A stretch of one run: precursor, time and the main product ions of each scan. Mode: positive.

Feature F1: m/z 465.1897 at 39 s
#m/z, Int.
172.0055, 13
188.1286, 14
203.9981, 5
205.0633, 17
230.0474, 50
231.0512, 7
242.0475, 17
260.0582, 100
261.0607, 15
278.0688, 20
317.1148, 6
335.1260, 19
390.1219, 8
465.1877, 8

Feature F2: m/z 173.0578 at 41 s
#m/z, Int.
96.0335, 11
105.0388, 100
113.9640, 5
114.0440, 29
125.0542, 28
133.0173, 7
134.0594, 16
151.0278, 4
154.0750, 78

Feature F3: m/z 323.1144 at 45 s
#m/z, Int.
130.9791, 32
132.1017, 5
143.1179, 6
146.9740, 12
148.9897, 40
187.0051, 8
189.0231, 6
189.1237, 8
192.0767, 24
205.0158, 25
207.0315, 100
208.0340, 14
220.0393, 6
323.1143, 37

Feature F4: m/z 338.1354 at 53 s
#m/z, Int.
100.1125, 19
150.0663, 5
206.0924, 100
207.0960, 17

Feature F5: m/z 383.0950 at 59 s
#m/z, Int.
120.0819, 3
125.0970, 4
157.0851, 2
183.1018, 4
185.0418, 17
199.0663, 3
216.7813, 2
217.0778, 3
221.0456, 12
225.0390, 3
225.1131, 3
249.0650, 2
252.0747, 2
383.0946, 100

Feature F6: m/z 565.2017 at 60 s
#m/z, Int.
146.0600, 18
188.0705, 100
189.0738, 13
205.0970, 28
206.1006, 4

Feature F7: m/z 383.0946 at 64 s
#m/z, Int.
85.0293, 1
97.0295, 1
114.0924, 2
120.0818, 3
127.0403, 1
140.0695, 2
163.0615, 1
185.0421, 16
188.0726, 1
221.0417, 16
222.0482, 2
225.1106, 1
250.1214, 1
383.0946, 100

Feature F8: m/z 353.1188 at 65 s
#m/z, Int.
101.9319, 2
102.0016, 2
114.0923, 6
120.0820, 4
139.0523, 2
181.0872, 3
185.0444, 3
199.2355, 2
216.0569, 4
307.1090, 2
308.2044, 2
308.9029, 4
353.1199, 100

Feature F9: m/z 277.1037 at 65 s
#m/z, Int.
86.0610, 8
87.0452, 14
95.0616, 15
97.0295, 9
99.0817, 8
149.0232, 68
166.0883, 7
189.0229, 17
217.0967, 64
219.0562, 12
236.1519, 9
259.1139, 100
260.1206, 17
261.0769, 7

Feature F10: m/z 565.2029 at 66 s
#m/z, Int.
146.0602, 19
159.0932, 4
188.0706, 100
189.0742, 12
205.0972, 34
206.1034, 5

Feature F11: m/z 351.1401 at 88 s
#m/z, Int.
95.0505, 3
120.0825, 15
123.0459, 3
139.0409, 3
143.1188, 5
163.0295, 4
166.0882, 13
195.1605, 3
219.0569, 5
223.1108, 9
263.0841, 13
307.1123, 11
333.1527, 4
351.1394, 100

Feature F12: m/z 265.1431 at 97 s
#m/z, Int.
119.0857, 60
121.0652, 47
135.0805, 91
147.0804, 55
159.0806, 50
159.1169, 50
161.0960, 58
165.0911, 51
175.0754, 100
175.1115, 55
187.1119, 60
201.1275, 53
203.1068, 73
247.1328, 72

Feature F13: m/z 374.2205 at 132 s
#m/z, Int.
77.0060, 21
89.0603, 7
95.0164, 66
121.0318, 5
145.0680, 100
146.0704, 10
147.0472, 44
189.0942, 32
190.0965, 4
191.0737, 8
233.1203, 16
321.1727, 24
322.1753, 6

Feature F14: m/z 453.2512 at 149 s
#m/z, Int.
77.0060, 21
95.0164, 100
100.1125, 7
121.0318, 12
145.0680, 20
147.0472, 87
148.0479, 8
165.0577, 10
181.0495, 21
189.0940, 8
191.0733, 13
210.1490, 6
435.3322, 7
453.2459, 17

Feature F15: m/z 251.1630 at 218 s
#m/z, Int.
85.0654, 15
93.0704, 28
107.0859, 12
109.0652, 12
111.0808, 12
123.0806, 17
125.0962, 12
133.1012, 23
147.1169, 10
151.1118, 16
169.1222, 24
175.1117, 14
233.1532, 16
251.1622, 100

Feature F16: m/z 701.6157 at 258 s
#m/z, Int.
120.1021, 4
240.2321, 100
241.2354, 18
359.3266, 38
360.3298, 10

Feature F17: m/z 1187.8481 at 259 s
#m/z, Int.
240.2320, 100
241.2353, 15
343.2952, 21
344.2986, 4

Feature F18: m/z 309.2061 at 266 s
#m/z, Int.
81.0706, 76
93.0704, 75
95.0860, 91
99.0445, 100
99.0809, 71
107.0859, 85
109.1016, 64
121.1012, 63
123.0806, 71
125.0965, 63
127.1120, 63
205.1225, 68
291.1999, 100
309.2090, 89

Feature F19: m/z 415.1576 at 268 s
#m/z, Int.
125.0962, 5
192.9477, 12
210.9583, 22
255.1264, 7
273.1369, 6
333.1021, 8
337.0990, 8
351.1146, 80
352.1177, 16
353.1120, 5
369.1252, 100
370.1282, 19
371.1226, 7
387.1356, 16

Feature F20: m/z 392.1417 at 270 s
#m/z, Int.
99.0456, 4
107.0859, 4
149.0233, 100
150.0266, 18
167.0338, 10
192.9479, 4
205.1222, 6
210.9581, 8
351.1143, 27
352.1176, 5
369.1251, 32
370.1283, 7
387.1371, 5

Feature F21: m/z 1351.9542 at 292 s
#m/z, Int.
268.2376, 5
268.2632, 100
269.2668, 20
451.3198, 28
452.3310, 7
901.6533, 6

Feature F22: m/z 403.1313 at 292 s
#m/z, Int.
113.9639, 100
115.9656, 5
131.9743, 40
211.9310, 50
229.9452, 7
257.1199, 6
259.1354, 33
260.1384, 5
270.2426, 8
277.1458, 10
300.1669, 5
344.1026, 6
357.1031, 8
372.0977, 18

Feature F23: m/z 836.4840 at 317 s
#m/z, Int.
341.2660, 100
342.2693, 20
421.2226, 15

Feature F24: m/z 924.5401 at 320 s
#m/z, Int.
89.0602, 9
133.0860, 5
283.2628, 6
385.2922, 100
386.2955, 23
429.3183, 14
465.2490, 4

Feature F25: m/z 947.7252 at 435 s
#m/z, Int.
81.0712, 10
89.0610, 4
95.0872, 10
597.4945, 5
623.5120, 4
879.7407, 100
880.7427, 81
881.7428, 17

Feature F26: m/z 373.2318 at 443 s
#m/z, Int.
87.0932, 5
90.9771, 76
135.1188, 4
255.2325, 5
327.1925, 6
327.2271, 100
328.2339, 22
373.2362, 30

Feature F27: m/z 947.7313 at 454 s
#m/z, Int.
81.0711, 7
95.0868, 8
597.4958, 7
623.5148, 7
879.7404, 100
880.7438, 75
881.7499, 12

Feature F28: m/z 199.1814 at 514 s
#m/z, Int.
88.9689, 16
100.0762, 25
125.9611, 13
128.9508, 100
131.9753, 11
135.9470, 29
140.0466, 20
146.9613, 67
153.9558, 26
155.9748, 29
158.9611, 38
177.9562, 27
194.9462, 24
199.1808, 30

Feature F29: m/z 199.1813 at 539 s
#m/z, Int.
88.9691, 18
100.0761, 28
125.9612, 15
128.9509, 100
135.9452, 32
140.0472, 17
146.9613, 66
153.9558, 22
155.9748, 23
158.9613, 35
176.9840, 10
177.9587, 21
194.9435, 20
199.1805, 35

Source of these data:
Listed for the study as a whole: Homo sapiens, environmental samples
MS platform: Orbitrap (Q-Exactive)
Study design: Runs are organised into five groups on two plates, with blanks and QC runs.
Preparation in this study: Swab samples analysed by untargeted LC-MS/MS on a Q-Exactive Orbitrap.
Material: swab
